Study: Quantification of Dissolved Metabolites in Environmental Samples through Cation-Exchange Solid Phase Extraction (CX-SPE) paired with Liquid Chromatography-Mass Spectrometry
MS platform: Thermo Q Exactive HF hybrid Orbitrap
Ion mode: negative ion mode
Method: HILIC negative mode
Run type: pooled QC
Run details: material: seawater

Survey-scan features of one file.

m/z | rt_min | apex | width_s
120.056 | 3.31 | 9.3e5 | 9
121.051 | 3.31 | 8.4e5 | 6
130.040 | 3.31 | 8.1e5 | 6
105.045 | 3.31 | 7.6e5 | 6
131.035 | 3.31 | 6.6e5 | 5
148.051 | 3.31 | 5.4e5 | 10
110.035 | 3.31 | 5.3e5 | 9
159.067 | 3.31 | 4.9e5 | 6
150.066 | 3.31 | 4.6e5 | 6
90.009 | 3.31 | 3.6e5 | 5
107.024 | 3.31 | 3.5e5 | 9
83.024 | 3.33 | 2.2e6 | 10
91.029 | 3.33 | 1.7e6 | 9
109.040 | 3.33 | 1.7e6 | 10
65.013 | 3.33 | 1.6e6 | 9
82.040 | 3.33 | 1.4e6 | 9
92.024 | 3.33 | 9.6e5 | 6
145.051 | 3.33 | 8.0e5 | 6
133.051 | 3.33 | 6.8e5 | 6
68.013 | 3.33 | 6.6e5 | 18
118.040 | 3.33 | 5.5e5 | 27
163.062 | 3.33 | 5.1e5 | 9
123.055 | 3.33 | 5.0e5 | 10
82.029 | 3.33 | 4.7e5 | 9
157.051 | 3.33 | 4.6e5 | 6
147.067 | 3.33 | 4.6e5 | 7
66.009 | 3.33 | 4.4e5 | 9
122.035 | 3.33 | 4.3e5 | 17
186.078 | 3.33 | 4.2e5 | 6
134.035 | 3.33 | 3.9e5 | 7
148.062 | 3.45 | 8.4e5 | 19
169.976 | 3.58 | 1.8e6 | 11
110.975 | 3.61 | 4.9e5 | 10
225.981 | 3.61 | 4.0e5 | 8
173.986 | 3.66 | 1.5e6 | 6
114.935 | 3.67 | 6.5e5 | 6
227.997 | 3.71 | 7.2e6 | 6
82.953 | 3.71 | 3.5e5 | 10
96.976 | 3.78 | 8.0e5 | 89
172.957 | 3.83 | 7.5e5 | 97
145.051 | 3.88 | 8.5e5 | 8
121.051 | 3.88 | 7.0e5 | 15
148.051 | 3.88 | 5.0e5 | 15
110.035 | 3.88 | 4.9e5 | 15
73.028 | 3.88 | 4.4e5 | 38
122.035 | 3.88 | 4.0e5 | 8
95.024 | 3.88 | 3.4e5 | 19
108.995 | 3.94 | 7.7e5 | 16
65.013 | 3.97 | 1.2e6 | 13
92.024 | 3.97 | 9.2e5 | 14
136.051 | 3.97 | 5.5e5 | 15
133.051 | 3.97 | 5.4e5 | 15
68.013 | 3.97 | 5.3e5 | 14
106.040 | 3.99 | 1.3e7 | 15
91.029 | 3.99 | 1.4e6 | 15
114.935 | 3.99 | 6.0e5 | 26
81.045 | 3.99 | 5.8e5 | 15
163.062 | 3.99 | 4.8e5 | 15
124.051 | 3.99 | 4.3e5 | 15
147.067 | 3.99 | 3.6e5 | 16
186.078 | 3.99 | 3.5e5 | 18
130.040 | 4.02 | 6.0e5 | 8
131.035 | 4.02 | 5.0e5 | 8
115.026 | 4.10 | 4.1e6 | 15
114.019 | 4.10 | 2.3e6 | 14
135.944 | 4.10 | 5.2e5 | 68
227.997 | 4.19 | 9.9e5 | 46
166.017 | 4.38 | 6.7e5 | 18
132.056 | 4.43 | 8.4e5 | 30
91.029 | 4.44 | 9.7e5 | 30
235.954 | 4.50 | 3.6e5 | 17
114.935 | 4.61 | 5.5e5 | 83
179.087 | 4.67 | 1.6e6 | 22
61.978 | 4.67 | 5.6e5 | 9
61.961 | 4.67 | 3.9e5 | 6
121.051 | 4.77 | 4.2e5 | 6
133.051 | 4.78 | 4.1e5 | 5
61.978 | 4.81 | 7.6e5 | 5
61.861 | 4.84 | 4.6e5 | 6
106.040 | 4.86 | 1.1e7 | 4
107.035 | 4.86 | 1.7e6 | 4
92.024 | 4.86 | 7.0e5 | 4
145.051 | 4.86 | 5.9e5 | 4
133.051 | 4.86 | 5.5e5 | 4
132.056 | 4.86 | 5.1e5 | 4
163.062 | 4.86 | 4.9e5 | 4
157.051 | 4.86 | 4.1e5 | 4
122.035 | 4.86 | 4.0e5 | 4
61.979 | 4.88 | 7.1e5 | 9
248.973 | 4.97 | 2.7e7 | 619
126.904 | 4.98 | 1.8e6 | 18
197.042 | 5.00 | 4.2e5 | 16
62.012 | 5.04 | 8.7e5 | 5
61.961 | 5.06 | 1.4e6 | 8
134.046 | 5.06 | 7.7e5 | 27
61.861 | 5.06 | 6.1e5 | 19
94.029 | 5.07 | 7.2e5 | 16
131.035 | 5.10 | 7.2e5 | 10
130.040 | 5.10 | 6.0e5 | 5
132.056 | 5.10 | 6.0e5 | 6
